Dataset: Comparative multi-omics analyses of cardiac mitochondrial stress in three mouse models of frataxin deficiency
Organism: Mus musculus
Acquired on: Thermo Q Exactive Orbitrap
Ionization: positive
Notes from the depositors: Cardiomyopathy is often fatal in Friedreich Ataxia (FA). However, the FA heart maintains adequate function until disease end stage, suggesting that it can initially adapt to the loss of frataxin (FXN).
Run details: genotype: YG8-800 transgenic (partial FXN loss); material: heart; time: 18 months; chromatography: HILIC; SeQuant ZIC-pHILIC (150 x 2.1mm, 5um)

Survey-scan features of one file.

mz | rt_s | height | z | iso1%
199.001 | 1088 | 2.6e5 | 1 | 7
169.986 | 1088 | 4.7e4 | - | -
175.001 | 1088 | 3.7e4 | - | -
124.087 | 1089 | 3.8e5 | - | -
156.005 | 1091 | 4.5e4 | - | -
327.008 | 1092 | 5.2e4 | - | -
162.907 | 1092 | 3.5e4 | - | -
148.004 | 1093 | 7.0e4 | - | -
349.074 | 1095 | 2.5e4 | - | -
175.119 | 1096 | 1.0e5 | - | -
173.021 | 1096 | 3.1e4 | - | -
370.052 | 1099 | 4.6e4 | - | -
329.005 | 1103 | 5.4e4 | - | -
388.342 | 1104 | 3.9e5 | 1 | 24
304.248 | 1104 | 9.9e4 | - | -
373.321 | 1104 | 3.1e4 | - | -
192.944 | 1106 | 4.3e4 | - | -
391.284 | 1107 | 3.6e5 | - | -
107.967 | 1107 | 1.4e5 | - | -
239.139 | 1107 | 8.1e4 | 1 | 14
227.925 | 1107 | 5.2e4 | - | -
182.009 | 1108 | 3.2e4 | - | -
163.018 | 1110 | 1.3e5 | - | -
152.948 | 1110 | 3.0e4 | - | -
261.121 | 1110 | 2.7e4 | - | -
157.122 | 1110 | 2.4e4 | - | -
204.045 | 1111 | 1.7e5 | 1 | 7
205.029 | 1111 | 8.4e4 | - | -
170.096 | 1111 | 6.7e4 | - | -
287.221 | 1111 | 3.3e4 | - | -
164.930 | 1113 | 1.5e5 | - | -
198.001 | 1113 | 1.1e5 | - | -
240.011 | 1113 | 5.5e4 | - | -
180.045 | 1113 | 5.4e4 | - | -
432.887 | 1113 | 4.3e4 | - | -
346.982 | 1113 | 4.1e4 | - | -
246.055 | 1113 | 3.8e4 | - | -
311.945 | 1113 | 3.5e4 | - | -
279.159 | 1113 | 3.5e4 | - | -
273.960 | 1113 | 3.5e4 | - | -
215.016 | 1113 | 3.2e4 | - | -
508.003 | 1113 | 3.1e4 | - | -
240.925 | 1113 | 2.5e4 | - | -
142.948 | 1114 | 3.4e5 | - | -
227.060 | 1114 | 3.2e5 | - | -
180.159 | 1114 | 2.1e5 | - | -
203.060 | 1114 | 2.0e5 | 1 | 7
159.157 | 1114 | 1.1e5 | - | -
428.036 | 1114 | 8.4e4 | - | -
275.978 | 1114 | 7.1e4 | - | -
144.023 | 1114 | 6.1e4 | - | -
351.937 | 1114 | 5.6e4 | - | -
262.907 | 1114 | 5.6e4 | - | -
374.903 | 1114 | 5.5e4 | - | -
216.011 | 1114 | 5.5e4 | - | -
298.944 | 1114 | 5.3e4 | - | -
145.007 | 1114 | 5.0e4 | - | -
454.869 | 1114 | 4.8e4 | - | -
187.029 | 1114 | 4.7e4 | - | -
375.937 | 1114 | 4.5e4 | - | -
293.988 | 1114 | 3.4e4 | - | -
233.967 | 1114 | 3.4e4 | - | -
297.960 | 1114 | 3.2e4 | - | -
274.944 | 1114 | 3.1e4 | - | -
220.966 | 1114 | 2.9e4 | - | -
250.994 | 1114 | 2.7e4 | - | -
418.892 | 1114 | 2.6e4 | - | -
463.146 | 1115 | 4.0e4 | - | -
172.097 | 1117 | 3.2e4 | - | -
131.053 | 1117 | 2.7e4 | - | -
233.915 | 1118 | 9.4e4 | - | -
235.913 | 1118 | 8.5e4 | - | -
166.051 | 1118 | 7.9e4 | - | -
154.060 | 1118 | 7.8e4 | - | -
153.065 | 1118 | 5.4e4 | - | -
121.966 | 1118 | 4.6e4 | - | -
132.965 | 1118 | 3.1e4 | - | -
130.966 | 1119 | 7.8e4 | - | -
216.019 | 1119 | 4.4e4 | - | -
146.961 | 1119 | 4.0e4 | - | -
124.024 | 1121 | 3.0e5 | - | -
113.964 | 1121 | 1.9e5 | - | -
158.012 | 1121 | 1.9e5 | - | -
214.987 | 1121 | 1.4e5 | - | -
153.979 | 1121 | 1.3e5 | - | -
195.005 | 1121 | 1.2e5 | - | -
154.990 | 1121 | 1.1e5 | - | -
199.975 | 1121 | 8.2e4 | - | -
187.004 | 1121 | 7.3e4 | - | -
143.043 | 1121 | 6.7e4 | - | -
215.011 | 1121 | 5.2e4 | - | -
202.004 | 1121 | 4.0e4 | - | -
187.108 | 1121 | 2.6e4 | - | -
127.112 | 1121 | 2.6e4 | - | -
169.977 | 1122 | 3.3e4 | - | -
190.987 | 1124 | 4.0e4 | - | -
103.058 | 1124 | 2.7e4 | - | -
154.061 | 1126 | 2.2e5 | - | -
172.988 | 1126 | 1.1e5 | - | -
166.061 | 1126 | 9.9e4 | - | -
217.011 | 1126 | 6.4e4 | - | -
158.986 | 1126 | 4.0e4 | - | -
163.062 | 1126 | 3.6e4 | - | -
99.079 | 1127 | 1.8e5 | - | -
175.001 | 1128 | 2.7e5 | - | -
177.981 | 1128 | 1.3e5 | - | -
176.996 | 1128 | 1.0e5 | - | -
201.976 | 1128 | 6.2e4 | - | -
226.130 | 1128 | 3.6e4 | - | -
82.029 | 1128 | 3.6e4 | - | -
154.061 | 1129 | 2.6e5 | - | -
123.074 | 1131 | 4.8e4 | - | -
120.023 | 1131 | 4.2e4 | - | -
203.093 | 1131 | 3.9e4 | - | -
153.066 | 1133 | 1.6e5 | - | -
107.060 | 1133 | 5.7e4 | - | -
99.066 | 1134 | 4.9e4 | - | -
115.964 | 1136 | 1.5e5 | - | -
164.043 | 1136 | 1.2e5 | - | -
142.050 | 1136 | 1.0e5 | - | -
151.024 | 1136 | 5.9e4 | - | -
173.006 | 1136 | 5.3e4 | - | -
124.083 | 1136 | 5.2e4 | - | -
212.064 | 1136 | 5.2e4 | - | -
162.051 | 1136 | 4.4e4 | - | -
174.087 | 1137 | 3.8e5 | - | -
145.097 | 1137 | 3.2e5 | - | -
128.045 | 1137 | 2.9e5 | - | -
159.970 | 1137 | 2.8e5 | - | -
154.072 | 1137 | 2.5e5 | - | -
139.050 | 1137 | 2.3e5 | - | -
87.092 | 1137 | 1.9e5 | - | -
161.056 | 1137 | 1.5e5 | - | -
81.045 | 1137 | 1.2e5 | - | -
177.087 | 1137 | 1.1e5 | - | -
185.067 | 1137 | 1.0e5 | - | -
170.056 | 1137 | 1.0e5 | - | -
183.077 | 1137 | 8.8e4 | - | -
181.058 | 1137 | 8.0e4 | - | -
196.072 | 1137 | 7.8e4 | - | -
223.119 | 1137 | 6.8e4 | - | -
215.077 | 1137 | 6.4e4 | - | -
171.037 | 1137 | 6.4e4 | - | -
136.056 | 1137 | 5.9e4 | - | -
174.051 | 1137 | 5.2e4 | - | -
248.114 | 1137 | 4.9e4 | - | -
203.077 | 1137 | 4.1e4 | - | -
97.076 | 1138 | 4.1e5 | - | -
195.088 | 1138 | 4.1e5 | - | -
137.065 | 1138 | 4.0e5 | - | -
91.050 | 1138 | 4.0e5 | - | -
157.061 | 1138 | 4.0e5 | - | -
165.077 | 1138 | 3.9e5 | - | -
155.081 | 1138 | 3.9e5 | 1 | 12
110.071 | 1138 | 3.8e5 | - | -
142.097 | 1138 | 3.7e5 | - | -
348.070 | 1138 | 3.7e5 | - | -
186.087 | 1138 | 3.6e5 | - | -
171.076 | 1138 | 3.6e5 | - | -
139.098 | 1138 | 3.4e5 | - | -
154.061 | 1138 | 3.4e5 | - | -
148.060 | 1138 | 3.3e5 | - | -
124.051 | 1138 | 3.3e5 | - | -
213.098 | 1138 | 3.2e5 | - | -
84.044 | 1138 | 3.2e5 | - | -
169.072 | 1138 | 3.1e5 | - | -
151.098 | 1138 | 3.1e5 | - | -
105.066 | 1138 | 3.0e5 | - | -
157.072 | 1138 | 3.0e5 | - | -
124.024 | 1138 | 3.0e5 | - | -
146.092 | 1138 | 2.9e5 | - | -
197.103 | 1138 | 2.9e5 | - | -
198.087 | 1138 | 2.9e5 | - | -
150.066 | 1138 | 2.8e5 | - | -
90.055 | 1138 | 2.7e5 | - | -
142.035 | 1138 | 2.7e5 | - | -
169.108 | 1138 | 2.7e5 | - | -
139.048 | 1138 | 2.6e5 | - | -
166.097 | 1138 | 2.6e5 | - | -
175.985 | 1138 | 2.6e5 | - | -
149.082 | 1138 | 2.6e5 | - | -
126.102 | 1138 | 2.6e5 | - | -
185.103 | 1138 | 2.6e5 | - | -
123.066 | 1138 | 2.5e5 | - | -
146.056 | 1138 | 2.5e5 | - | -
158.056 | 1138 | 2.5e5 | - | -
164.082 | 1138 | 2.5e5 | 1 | 21
95.060 | 1138 | 2.4e5 | - | -
85.040 | 1138 | 2.4e5 | - | -
175.071 | 1138 | 2.4e5 | - | -
180.077 | 1138 | 2.4e5 | - | -
76.039 | 1138 | 2.4e5 | - | -
184.072 | 1138 | 2.3e5 | - | -
181.072 | 1138 | 2.3e5 | - | -
86.060 | 1138 | 2.3e5 | - | -
129.077 | 1138 | 2.2e5 | - | -
139.061 | 1138 | 2.2e5 | - | -
167.042 | 1138 | 2.2e5 | - | -
200.103 | 1138 | 2.1e5 | - | -
209.103 | 1138 | 2.1e5 | - | -
